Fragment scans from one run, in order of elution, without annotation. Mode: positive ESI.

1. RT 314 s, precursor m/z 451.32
69.071 51
81.070 51
93.070 51
95.086 92
105.070 53
107.086 100
109.102 68
119.086 85
121.101 83
131.086 55
133.101 96
145.101 83
147.117 69
157.101 51
159.117 68
161.096 45
161.132 57
171.117 57
173.132 62
185.132 69
187.148 53
199.148 73

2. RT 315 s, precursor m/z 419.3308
81.070 33
95.086 57
99.081 48
107.086 45
109.101 65
119.086 34
121.101 41
133.101 59
135.117 32
145.101 33
147.117 46
159.117 43
161.132 29
173.132 36
175.148 25
185.132 37
187.148 36
199.148 43
201.163 38
213.164 30
401.320 25
419.331 100

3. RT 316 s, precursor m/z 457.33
81.070 52
85.065 55
95.086 100
107.086 82
109.101 87
119.086 51
121.065 50
121.101 74
123.117 51
133.101 66
135.117 60
145.101 56
147.117 65
149.133 46
159.117 61
161.132 55
173.132 55
175.149 43
187.148 64
189.164 39
201.164 35
215.143 36

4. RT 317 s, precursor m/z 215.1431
81.070 16
93.070 16
95.086 14
105.070 21
107.086 15
119.086 23
131.086 33
145.101 48
155.086 21
157.101 13
159.080 19
159.117 36
161.132 13
169.101 17
171.117 10
173.096 17
173.132 15
182.109 16
187.112 9
187.148 47
197.132 41
215.143 100

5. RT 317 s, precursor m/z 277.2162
55.055 13
67.055 29
69.071 17
79.055 59
81.070 39
83.086 11
91.055 11
93.070 100
95.086 32
97.102 6
105.070 13
107.086 72
109.101 17
119.086 13
121.101 72
133.101 16
135.117 69
147.117 11
149.133 27
161.133 6
163.148 7
277.216 13

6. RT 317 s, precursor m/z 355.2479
67.055 67
69.070 50
79.055 25
81.070 100
93.070 51
95.086 86
97.102 24
107.086 43
109.101 61
119.086 39
121.101 70
123.080 30
123.117 39
133.101 30
135.117 34
137.096 86
139.112 85
147.117 21
149.132 21
157.122 36
181.122 25
277.216 36

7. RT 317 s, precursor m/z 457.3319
81.070 63
85.065 80
93.070 42
95.086 100
107.086 100
109.101 75
119.086 71
121.065 87
121.101 83
133.101 84
135.117 64
145.101 77
147.117 69
159.117 70
161.133 81
173.132 67
175.148 53
185.133 42
187.148 78
199.148 42
201.164 48
215.143 48

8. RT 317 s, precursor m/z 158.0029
55.935 9
74.938 14
76.934 8
78.998 18
92.949 4
97.008 30
102.092 5
106.992 97
115.964 38
117.960 27
125.003 100
128.951 13
133.975 7
135.945 6
135.970 4

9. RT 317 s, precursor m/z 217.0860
129.070 41
131.086 27
141.070 26
157.065 62
158.068 5
159.080 26
169.065 24
173.060 10
186.068 4
187.075 100
188.079 10
189.091 5
199.075 40
200.079 5
217.086 53

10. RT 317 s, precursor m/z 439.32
69.071 34
81.070 66
85.065 50
93.070 38
95.086 100
107.086 90
109.102 83
119.086 62
121.101 80
123.117 45
133.101 75
135.117 63
145.101 59
147.117 73
159.117 66
161.133 76
173.132 57
175.148 41
185.132 35
187.148 58
199.148 37
201.164 48

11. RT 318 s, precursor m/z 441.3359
69.070 36
81.070 50
85.065 62
95.086 100
105.070 36
107.086 85
109.101 76
119.086 59
121.101 96
123.117 36
133.101 73
135.117 64
145.101 45
147.117 70
149.133 37
159.117 51
161.132 61
173.132 42
175.148 50
187.148 48
189.163 38
201.164 34

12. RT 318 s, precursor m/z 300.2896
57.071 18
58.066 36
71.086 11
85.102 7
104.071 60
282.279 5
300.289 100

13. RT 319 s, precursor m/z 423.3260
85.065 100
95.086 73
99.081 69
107.086 62
109.101 81
119.086 51
121.101 71
133.101 85
135.117 63
145.101 71
147.117 83
159.117 88
161.132 62
171.117 39
173.132 92
175.148 42
185.132 42
187.148 79
199.148 40
201.164 39
213.164 43
231.174 48

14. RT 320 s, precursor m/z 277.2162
55.055 14
67.055 28
69.070 18
79.055 54
81.070 35
83.086 10
91.055 9
93.070 100
95.086 27
97.102 6
105.070 13
107.086 64
109.101 17
119.086 13
121.101 65
133.101 15
135.117 61
147.117 10
149.132 26
161.133 6
163.148 6
277.217 11

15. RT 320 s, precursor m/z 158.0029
55.935 10
74.938 16
76.934 9
78.998 17
92.949 5
97.008 30
102.092 6
106.992 95
115.964 44
117.960 28
125.003 100
128.951 12
133.975 7
135.945 6
135.970 5

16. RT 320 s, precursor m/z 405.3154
85.065 22
95.086 35
107.086 25
109.101 36
119.086 19
121.101 22
133.101 27
135.117 20
145.101 29
147.117 21
159.117 26
161.133 18
171.117 25
173.133 28
175.148 16
185.132 51
187.148 25
199.148 26
213.164 23
253.195 16
387.304 18
405.315 100

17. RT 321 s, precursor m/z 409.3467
81.070 62
95.086 95
107.086 60
109.101 100
119.086 41
121.101 66
123.117 37
133.101 42
135.117 45
147.117 37
149.133 40
151.148 38
159.117 30
161.133 37
163.148 25
173.132 26
175.148 33
187.148 25
189.164 34
193.159 55
201.164 22
217.195 21

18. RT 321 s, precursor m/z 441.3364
81.070 39
85.065 100
95.086 76
99.081 64
107.086 68
109.101 87
119.086 61
121.101 97
123.117 42
133.101 76
135.117 74
145.101 60
147.117 59
149.096 50
159.117 60
161.132 67
173.132 90
175.148 38
187.148 68
201.164 37
217.159 46
441.339 36

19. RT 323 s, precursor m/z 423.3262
64.027 47
81.070 41
85.065 71
95.086 100
99.081 41
107.086 65
109.101 94
119.086 65
121.101 65
133.101 70
135.117 59
145.101 53
147.117 76
159.117 71
161.133 57
171.117 42
173.133 69
175.148 49
187.148 76
189.164 41
201.164 58
213.163 39

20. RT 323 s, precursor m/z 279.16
67.055 34
69.071 19
81.070 40
95.086 39
109.101 15
149.023 27
151.075 68
163.075 17
177.091 81
191.070 25
191.107 62
192.078 20
193.086 15
195.065 17
205.086 100
205.121 15
206.092 20
219.101 15
233.154 43
243.138 20
261.148 90
262.152 12

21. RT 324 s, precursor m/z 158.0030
55.935 9
74.938 15
76.934 9
78.998 18
92.949 4
97.008 29
102.092 5
106.992 95
115.964 42
117.960 30
125.003 100
128.951 12
133.975 6
135.945 5
135.970 5

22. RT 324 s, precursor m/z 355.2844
55.055 58
57.034 31
57.071 13
67.055 61
69.071 100
79.055 19
81.070 95
83.086 71
91.055 10
93.070 28
95.086 91
97.065 11
97.102 42
105.070 11
107.086 22
109.102 43
119.086 12
121.101 24
123.117 17
133.101 14
135.117 14
147.117 10

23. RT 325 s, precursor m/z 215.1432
81.070 13
93.070 16
95.086 15
105.070 20
107.086 14
119.086 30
131.086 30
145.101 43
155.086 21
157.101 14
159.081 23
159.117 36
161.132 15
169.101 21
171.117 10
173.096 15
173.132 14
182.109 20
187.112 16
187.148 42
197.132 43
215.143 100

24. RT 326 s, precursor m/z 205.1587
69.070 5
81.070 8
91.055 10
93.070 8
95.086 12
105.070 39
107.086 12
109.101 7
113.964 9
119.086 11
121.101 11
131.086 8
133.101 100
134.104 7
145.101 18
147.117 20
149.133 6
159.117 12
161.132 7
163.148 6
187.148 23
205.159 17

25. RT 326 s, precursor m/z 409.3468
81.071 54
95.086 83
107.086 64
109.102 100
119.086 54
121.101 87
123.117 50
133.101 61
135.117 59
145.101 33
147.117 66
149.133 38
159.117 46
161.133 43
173.133 57
175.148 44
177.164 45
187.148 49
189.164 55
201.164 32
203.180 29
231.175 70

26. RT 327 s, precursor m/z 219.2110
55.055 13
57.071 13
67.055 32
69.071 30
79.055 28
81.070 67
83.086 20
93.070 74
95.086 61
97.102 11
107.086 82
109.102 35
121.102 100
122.105 7
123.117 24
135.117 94
136.120 7
137.133 18
149.133 70
163.148 41
177.164 16
219.211 59

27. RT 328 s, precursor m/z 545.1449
414.073 8
415.081 7
427.082 27
428.086 11
429.099 22
441.099 13
442.103 6
444.083 11
445.092 29
446.097 5
453.097 5
455.075 9
456.084 21
459.108 100
460.113 22
470.099 23
471.108 41
472.081 6
487.103 62
488.106 9
502.125 8
545.144 9

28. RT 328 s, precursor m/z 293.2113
55.055 39
57.071 42
67.055 87
69.071 54
79.055 39
81.070 100
93.070 72
95.050 58
95.086 84
105.070 40
107.086 74
109.101 61
111.044 52
119.086 44
121.101 55
133.101 37
135.117 50
137.096 56
149.096 43
219.174 73
275.200 39
293.210 64

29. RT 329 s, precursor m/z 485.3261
69.070 42
81.070 42
83.050 35
93.070 29
95.086 100
107.086 67
109.101 90
119.086 36
121.101 83
123.117 44
133.101 49
135.117 48
147.117 44
149.132 39
159.117 29
161.133 35
163.148 43
173.132 31
187.148 25
189.091 54
203.179 26
485.327 28

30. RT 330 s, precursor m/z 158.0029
55.935 9
74.938 17
76.934 10
78.998 19
92.948 5
97.008 31
102.092 6
106.992 94
115.964 48
117.960 33
125.003 100
128.951 12
133.975 7
135.945 6
135.970 5

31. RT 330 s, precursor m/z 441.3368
81.070 40
85.065 100
95.086 91
97.102 40
105.070 36
107.086 85
109.102 67
119.086 55
121.101 87
133.101 80
135.117 66
145.101 60
147.117 81
149.133 44
159.117 50
161.133 86
163.148 37
173.132 58
175.148 66
187.148 82
201.164 43
205.159 39

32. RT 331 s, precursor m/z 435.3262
69.070 44
81.070 53
93.070 39
95.086 94
107.086 77
109.102 80
119.086 66
121.101 100
123.117 70
133.101 75
135.117 45
145.101 45
147.117 56
157.101 34
159.117 67
161.132 51
171.117 46
173.132 41
185.132 37
199.148 32
393.279 39
435.326 98

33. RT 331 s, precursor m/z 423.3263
81.070 57
85.065 49
95.086 100
107.086 85
109.102 69
119.086 62
121.101 78
123.117 40
133.101 63
135.117 63
145.101 69
147.117 69
149.132 41
159.117 63
161.132 69
163.148 38
173.133 65
175.148 55
187.148 60
199.148 40
201.164 49
423.325 43

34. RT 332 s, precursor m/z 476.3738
85.065 100
95.086 45
107.086 58
119.086 47
121.101 52
133.101 85
135.117 47
145.101 57
147.117 55
159.117 35
161.132 62
167.107 39
173.132 45
175.112 37
175.148 37
179.107 75
187.148 77
193.122 83
193.159 33
201.164 37
205.159 37
249.185 38

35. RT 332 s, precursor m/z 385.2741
85.065 40
95.086 8
107.086 16
119.086 45
121.101 14
133.101 60
145.101 15
147.117 17
149.096 9
161.096 10
161.133 14
167.107 12
173.133 9
175.112 13
175.148 8
179.107 100
181.122 8
187.148 23
193.122 72
193.159 17
205.159 8
367.264 10

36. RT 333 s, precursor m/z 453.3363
63.928 50
69.071 29
81.070 48
83.050 100
95.086 88
107.086 72
109.101 83
119.086 44
121.101 76
123.117 66
133.101 42
135.117 47
145.102 28
147.117 45
149.133 26
159.117 37
161.096 25
161.132 39
173.133 32
175.148 30
187.148 26
289.141 77

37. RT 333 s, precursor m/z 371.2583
55.055 24
57.034 36
57.071 53
67.055 41
69.070 67
71.086 38
81.070 82
83.086 77
85.065 26
85.102 24
93.070 30
95.086 100
97.065 29
97.102 62
107.086 40
109.101 50
111.081 19
121.101 64
123.117 19
125.096 23
135.117 54
149.132 36

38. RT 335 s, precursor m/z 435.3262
64.001 51
81.071 62
93.070 46
95.086 100
105.070 40
107.086 92
109.101 86
119.086 64
121.101 90
123.117 39
133.101 70
135.117 50
145.101 54
147.117 41
159.117 72
161.132 44
171.117 44
173.133 47
199.148 52
201.164 43
417.317 40
435.326 56

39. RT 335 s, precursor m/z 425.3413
81.070 53
95.086 97
107.086 59
109.101 100
119.086 42
121.101 82
123.117 43
133.101 56
135.117 60
145.101 34
147.117 53
149.132 47
159.117 34
161.132 47
163.148 35
173.132 32
175.148 41
187.148 27
189.164 41
201.163 28
203.180 46
217.195 30

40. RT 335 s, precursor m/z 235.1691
57.071 34
81.071 2
95.086 4
105.070 3
119.086 2
123.044 2
133.101 2
161.132 8
179.107 43
180.110 4
188.152 3
219.138 2
235.169 100

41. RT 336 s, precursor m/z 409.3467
81.070 46
85.065 64
95.086 100
107.086 66
109.101 83
119.086 46
121.101 72
123.117 51
133.101 52
135.117 51
145.101 33
147.117 57
149.133 47
159.117 38
161.132 56
163.148 48
175.148 48
187.148 48
189.164 45
201.164 34
203.179 71
217.195 46

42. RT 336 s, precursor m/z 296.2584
55.055 7
57.071 100
64.072 11
67.055 26
69.070 13
79.055 8
81.070 31
83.086 10
93.070 16
95.086 30
97.101 6
107.086 15
109.101 29
119.085 14
121.101 13
123.117 8
127.112 45
133.101 6
135.117 20
137.096 7
153.127 6
169.122 27

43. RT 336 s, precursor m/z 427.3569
81.070 58
85.065 52
95.086 100
107.086 68
109.101 76
119.085 52
121.101 68
123.117 84
133.101 54
135.117 51
147.117 53
149.133 43
159.117 42
161.132 64
163.148 32
173.133 49
175.148 50
187.148 45
189.164 47
213.164 43
215.179 42
243.210 43

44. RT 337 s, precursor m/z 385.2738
85.065 37
95.086 11
105.070 8
107.086 18
119.086 52
121.101 14
133.101 62
145.101 17
147.117 19
149.096 7
159.117 10
161.096 11
161.132 15
167.107 12
173.133 9
175.112 16
179.107 100
187.148 29
193.122 68
193.159 17
201.164 8
367.264 7

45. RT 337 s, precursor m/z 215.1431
81.070 12
93.070 9
95.086 11
105.070 19
107.086 11
119.086 22
131.086 24
145.101 38
155.085 14
157.101 13
159.081 17
159.117 29
161.132 8
169.101 20
172.088 8
173.096 27
173.133 12
182.109 17
187.112 7
187.148 34
197.132 40
215.143 100

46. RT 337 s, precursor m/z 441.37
81.070 32
85.065 50
95.086 77
107.086 57
109.102 62
119.086 54
121.101 84
133.101 100
135.117 50
145.101 52
147.117 80
149.133 44
159.117 38
161.133 58
173.133 52
175.148 36
181.122 34
187.148 56
193.122 53
201.164 41
203.179 38
249.185 41

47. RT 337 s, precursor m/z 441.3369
64.032 31
81.070 43
85.065 41
95.086 83
107.086 70
109.102 56
119.086 52
121.101 84
123.117 32
133.101 100
135.117 55
145.101 39
147.117 87
149.132 50
159.117 32
161.132 52
175.148 34
187.148 51
189.164 40
193.123 35
201.164 38
203.179 42

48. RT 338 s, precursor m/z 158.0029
55.935 9
74.938 21
76.934 13
78.998 18
92.949 7
94.944 4
97.008 30
102.092 7
106.992 96
115.964 61
117.960 40
125.003 100
128.951 11
133.975 10
135.946 5
135.970 7

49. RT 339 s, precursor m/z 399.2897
63.997 12
81.070 12
95.086 18
107.086 22
109.101 12
119.086 53
121.101 21
133.101 52
135.117 11
145.101 15
147.117 17
149.096 8
149.132 8
159.117 14
161.096 9
161.132 10
167.107 8
175.112 11
179.107 100
187.148 9
193.122 47
201.164 12

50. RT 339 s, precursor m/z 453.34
81.070 43
95.086 67
99.081 52
107.086 70
109.101 84
119.086 55
121.101 97
133.101 75
135.117 62
145.101 56
147.117 89
149.133 36
159.117 80
161.132 100
173.133 75
175.148 63
187.148 51
189.164 41
199.148 42
201.164 37
213.164 42
231.174 42

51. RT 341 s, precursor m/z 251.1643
57.071 5
73.047 10
91.058 10
97.029 4
149.060 8
151.075 10
163.075 12
177.091 68
178.095 6
191.107 100
192.110 9
204.115 9
205.122 11
233.154 41
234.158 5
251.165 24

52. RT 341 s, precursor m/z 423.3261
81.071 63
95.086 100
107.086 74
109.102 74
119.086 58
121.102 72
123.117 51
133.101 75
135.117 57
145.101 43
147.117 62
149.132 41
159.117 48
161.133 60
173.132 43
175.148 41
187.148 69
189.164 64
199.148 43
201.164 56
405.315 57
423.325 66

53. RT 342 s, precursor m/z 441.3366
81.070 59
85.065 39
95.086 100
107.086 75
109.102 95
119.086 57
121.101 92
123.117 44
133.101 81
135.117 57
145.101 38
147.117 66
149.133 36
159.117 43
161.133 64
163.148 35
173.133 38
175.149 55
187.149 58
189.164 50
191.143 46
201.164 40

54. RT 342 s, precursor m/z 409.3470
81.070 43
85.065 71
95.086 100
107.086 67
109.102 81
119.086 53
121.101 85
133.101 65
135.117 56
145.101 45
147.117 79
149.133 43
159.117 39
161.133 74
173.133 41
175.148 44
187.148 56
189.164 55
191.180 36
201.164 49
203.180 85
217.195 62

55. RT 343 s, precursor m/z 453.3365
64.035 32
81.070 51
93.070 31
95.086 100
107.086 67
109.102 75
119.086 44
121.102 62
123.117 34
133.101 57
135.117 47
145.101 37
147.117 50
159.117 45
161.132 50
171.117 37
173.133 34
175.148 32
185.133 31
187.148 33
201.164 32
435.326 29

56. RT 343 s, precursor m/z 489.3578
69.071 8
81.070 20
93.070 7
95.086 40
107.086 18
109.102 25
119.086 10
121.101 29
123.117 10
133.101 20
135.117 21
145.029 35
145.102 9
147.117 19
157.101 6
159.117 20
161.132 10
175.148 7
177.055 100
197.133 7
201.163 7
215.144 7

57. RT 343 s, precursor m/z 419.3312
81.070 34
95.086 100
107.086 54
109.102 71
119.086 36
121.101 43
133.101 40
135.117 28
145.101 25
147.117 30
159.117 44
161.133 26
171.117 28
173.133 37
187.148 29
189.164 39
199.148 27
201.164 53
213.164 25
215.179 49
227.180 27
419.331 94

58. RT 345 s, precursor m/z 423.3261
64.028 36
81.070 51
85.065 37
95.086 100
105.070 36
107.086 73
109.101 87
119.086 61
121.101 74
123.117 50
133.101 58
135.117 56
137.096 75
145.101 50
147.117 57
149.133 41
159.117 51
161.133 58
173.133 56
175.148 47
187.148 49
201.164 43

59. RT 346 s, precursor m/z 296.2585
55.019 39
55.055 42
57.071 82
67.055 81
69.071 97
71.086 57
79.055 31
81.070 100
83.086 69
91.055 21
93.070 65
95.086 99
97.102 34
107.086 57
109.101 60
111.081 45
119.086 21
121.101 55
123.117 21
133.101 26
135.117 55
153.127 77

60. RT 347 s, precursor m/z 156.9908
74.938 31
78.998 5
92.949 10
97.008 10
106.992 31
115.964 100
125.003 32
133.975 17

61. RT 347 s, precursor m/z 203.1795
55.055 4
67.055 6
69.071 12
81.070 25
84.960 20
91.055 10
93.070 10
95.086 60
105.070 44
107.086 24
109.101 40
119.086 37
121.101 22
123.117 12
133.101 41
135.117 6
147.117 83
148.120 7
161.133 30
162.974 4
175.148 15
203.179 100

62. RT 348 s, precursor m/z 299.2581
55.055 42
57.071 26
67.055 34
69.071 100
81.070 55
83.086 84
93.070 20
95.086 66
97.065 14
97.102 82
107.086 23
109.101 38
111.117 26
119.086 14
121.101 34
123.117 18
133.101 21
135.117 25
147.117 17
149.132 23
161.133 17
175.148 14

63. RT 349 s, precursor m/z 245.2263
67.055 37
69.070 22
79.055 20
81.070 60
91.055 35
93.070 42
95.086 70
105.070 42
107.086 42
109.101 40
119.086 54
121.101 66
123.117 19
133.101 83
135.117 44
147.117 68
149.132 42
161.132 69
163.148 38
175.148 52
189.164 26
245.226 100

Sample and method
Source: Euphorbiaceae
MS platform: Q-Exactive Plus
Study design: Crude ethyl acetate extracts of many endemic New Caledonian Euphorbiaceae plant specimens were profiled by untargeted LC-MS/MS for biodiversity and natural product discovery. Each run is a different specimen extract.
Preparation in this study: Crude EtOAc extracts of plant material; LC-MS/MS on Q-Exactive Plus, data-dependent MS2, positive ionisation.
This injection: setting: New Caledonia; extract: ethyl acetate; material: plant crude extract; method: Q-Exactive Plus, ddMS2, positive mode
Project: New Caledonian Euphorbiaceae part2
